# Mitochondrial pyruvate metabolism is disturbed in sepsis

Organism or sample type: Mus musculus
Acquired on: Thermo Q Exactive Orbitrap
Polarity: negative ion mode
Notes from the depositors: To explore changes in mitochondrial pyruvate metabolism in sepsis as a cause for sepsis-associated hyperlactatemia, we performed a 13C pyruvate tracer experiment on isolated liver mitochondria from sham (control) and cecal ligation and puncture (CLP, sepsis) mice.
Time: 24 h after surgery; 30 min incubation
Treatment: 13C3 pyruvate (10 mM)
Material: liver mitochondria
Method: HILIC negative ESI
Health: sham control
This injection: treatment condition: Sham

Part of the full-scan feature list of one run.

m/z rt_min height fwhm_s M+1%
207.952 7.34 6.8e5 156 -
303.959 7.43 1.6e6 122 -
353.941 7.43 6.5e5 122 -
211.919 7.43 4.6e5 144 -
155.002 7.45 9.0e6 19 -
316.120 7.45 6.3e5 151 -
113.024 7.49 2.4e6 120 -
140.108 7.50 2.8e6 204 -
251.103 7.51 2.0e6 16 14
132.066 7.51 5.5e5 173 -
271.939 7.53 4.6e6 145 -
140.986 7.57 6.6e5 152 -
262.165 7.62 1.0e6 190 18
155.002 7.63 9.6e6 12 -
279.134 7.65 4.9e5 25 -
247.111 7.72 2.7e6 23 -
195.050 7.75 3.5e6 36 7
292.129 7.75 2.5e6 15 13
224.059 7.75 1.4e6 47 -
147.020 7.76 1.2e6 470 -
324.092 7.86 4.6e5 45 -
155.002 7.88 1.0e7 13 -
127.001 7.91 4.0e6 174 -
290.952 7.93 8.9e5 118 -
159.122 7.94 5.1e5 85 -
155.002 8.01 1.1e7 10 -
115.921 8.01 7.2e6 59 -
233.096 8.02 4.8e5 20 -
318.227 8.05 1.1e6 90 -
115.921 8.06 8.2e6 2 -
134.047 8.07 1.3e7 23 -
206.049 8.07 8.9e5 30 -
155.002 8.11 1.1e7 5 -
115.921 8.11 8.7e6 4 -
135.030 8.11 6.5e5 47 -
155.002 8.16 1.1e7 6 -
115.921 8.18 9.4e6 3 -
235.108 8.22 4.0e6 18 12
162.893 8.23 8.8e5 92 -
240.121 8.23 5.6e5 59 -
171.027 8.25 7.3e5 62 -
115.921 8.26 8.9e6 6 -
160.893 8.26 6.4e5 64 -
358.098 8.27 5.2e5 9 -
342.103 8.28 1.9e6 9 -
442.050 8.28 1.8e6 8 -
357.113 8.28 1.4e6 7 -
444.045 8.28 8.0e5 8 -
483.132 8.28 7.4e5 59 -
340.087 8.28 5.9e5 9 -
348.090 8.28 4.6e5 6 -
502.204 8.28 4.6e5 10 -
312.093 8.29 8.8e6 7 13
217.002 8.29 7.7e6 119 7
370.135 8.29 5.1e6 7 14
354.103 8.29 4.2e6 7 15
401.128 8.29 4.0e6 106 17
329.083 8.29 3.8e6 7 11
382.028 8.29 3.7e6 8 11
383.026 8.29 3.2e6 7 9
443.048 8.29 2.3e6 9 12
356.002 8.29 2.2e6 7 10
327.106 8.29 2.2e6 7 -
408.112 8.29 1.8e6 6 17
364.064 8.29 1.7e6 7 13
135.044 8.29 1.4e6 6 -
356.119 8.29 1.2e6 7 19
368.119 8.29 9.1e5 7 -
533.186 8.29 8.1e5 5 -
425.214 8.29 6.8e5 7 -
107.036 8.29 6.3e5 6 -
525.051 8.29 6.1e5 7 -
355.004 8.30 8.1e5 8 -
305.021 8.31 6.9e5 63 -
155.002 8.33 1.1e7 6 -
115.921 8.33 1.1e7 3 -
283.027 8.33 6.7e5 76 -
221.092 8.34 3.1e6 15 11
341.106 8.34 1.9e6 115 -
237.870 8.36 6.0e5 62 -
203.023 8.36 4.7e5 78 -
223.019 8.37 2.5e6 80 -
130.087 8.37 6.0e5 109 -
238.869 8.37 5.9e5 57 -
155.002 8.38 1.3e7 5 -
300.125 8.38 3.0e6 24 -
94.981 8.38 2.8e6 84 -
169.012 8.38 1.5e6 43 -
251.103 8.38 9.8e5 20 -
335.076 8.38 6.6e5 90 -
299.004 8.39 1.1e6 99 -
256.118 8.40 4.7e5 36 -
236.991 8.41 4.8e5 102 -
213.926 8.43 8.0e5 23 -
317.975 8.44 7.7e6 116 -
201.025 8.44 3.2e6 97 -
318.972 8.44 1.9e6 118 -
236.976 8.44 1.8e6 154 21
398.980 8.44 1.1e6 110 -
240.870 8.44 9.2e5 58 -
172.134 8.44 9.0e5 25 -
156.001 8.44 6.9e5 101 -
293.931 8.44 6.6e5 81 -
292.129 8.44 5.8e5 12 -
399.978 8.45 1.1e6 95 -
262.969 8.47 6.1e5 29 -
155.002 8.48 1.2e7 6 -
208.950 8.48 5.1e6 145 -
185.043 8.48 3.5e6 50 7
153.056 8.48 1.4e6 134 -
172.958 8.48 1.4e6 81 -
85.029 8.48 1.2e6 270 -
234.871 8.48 5.1e5 57 -
156.998 8.48 4.7e5 88 -
96.970 8.49 1.4e7 11 -
175.962 8.49 6.7e5 148 -
245.042 8.50 6.6e6 12 7
235.978 8.50 2.7e6 159 -
237.949 8.50 7.4e5 55 -
316.977 8.51 4.8e6 121 -
211.929 8.51 2.4e6 24 -
221.955 8.53 6.6e5 130 -
115.921 8.54 1.1e7 16 3
118.927 8.54 1.1e6 81 -
318.978 8.54 6.3e5 117 -
103.040 8.55 1.5e7 43 -
155.002 8.55 1.2e7 4 -
142.020 8.55 1.7e6 97 -
143.991 8.55 8.6e5 49 -
158.939 8.55 5.3e5 139 -
190.949 8.56 8.6e5 27 -
240.968 8.56 5.5e5 151 -
236.979 8.56 5.2e5 152 -
238.968 8.57 2.4e6 156 -
114.934 8.57 2.0e6 88 -
157.012 8.57 8.8e5 24 -
191.947 8.57 7.6e5 22 -
237.974 8.58 1.1e6 156 -
213.908 8.59 4.9e6 10 -
270.941 8.60 8.6e5 148 -
219.978 8.61 9.9e5 77 -
237.971 8.61 7.2e5 159 -
155.002 8.62 1.1e7 6 -
231.098 8.62 2.3e6 13 12
115.921 8.64 1.2e7 6 -
117.929 8.64 4.5e6 86 -
308.097 8.64 7.9e5 5 -
164.066 8.64 6.6e5 7 -
78.959 8.65 7.1e6 8 -
182.076 8.65 2.9e6 9 -
174.113 8.65 1.5e6 179 -
218.980 8.65 1.2e6 32 -
265.118 8.65 1.0e6 7 -
89.926 8.65 6.5e5 26 -
279.565 8.65 4.8e5 5 -
560.140 8.67 7.9e5 5 -
78.959 8.69 1.3e7 2 -
213.908 8.69 1.1e7 6 -
295.910 8.69 2.7e6 16 -
396.113 8.69 1.3e6 5 -
355.930 8.69 9.6e5 17 -
377.912 8.69 5.7e5 16 -
260.974 8.70 1.4e6 16 -
194.967 8.71 6.6e5 12 -
357.101 8.71 4.6e5 5 -
115.921 8.72 1.2e7 4 -
161.913 8.72 1.1e6 24 -
194.905 8.72 5.4e5 15 -
238.980 8.72 5.2e5 17 -
99.009 8.73 1.8e6 170 -
220.082 8.73 7.3e5 6 -
421.064 8.74 6.6e5 6 -
178.972 8.75 1.1e7 13 -
254.958 8.75 1.2e6 12 -
376.134 8.75 9.6e5 5 -
168.920 8.75 8.3e5 9 -
296.907 8.75 6.8e5 12 -
296.161 8.75 6.5e5 10 -
298.930 8.75 6.3e5 9 -
184.985 8.75 5.7e5 7 -
176.936 8.75 8.8e6 6 -
212.910 8.75 8.5e6 10 3
216.928 8.75 7.9e6 7 -
196.894 8.75 2.5e6 5 -
280.167 8.75 2.4e6 13 -
207.050 8.75 2.2e6 5 -
314.904 8.75 2.1e6 5 -
292.922 8.75 1.9e6 5 -
439.084 8.75 1.6e6 8 14
273.928 8.75 1.4e6 13 -
222.998 8.75 1.2e6 12 -
98.974 8.75 1.1e6 9 -
412.880 8.75 8.6e5 5 -
181.947 8.75 7.0e5 11 -
172.985 8.75 6.0e5 8 -
336.885 8.75 5.5e5 7 -
254.912 8.75 5.3e5 5 -
158.925 8.75 5.1e5 6 -
213.908 8.76 1.2e7 7 3
174.947 8.76 4.6e6 9 -
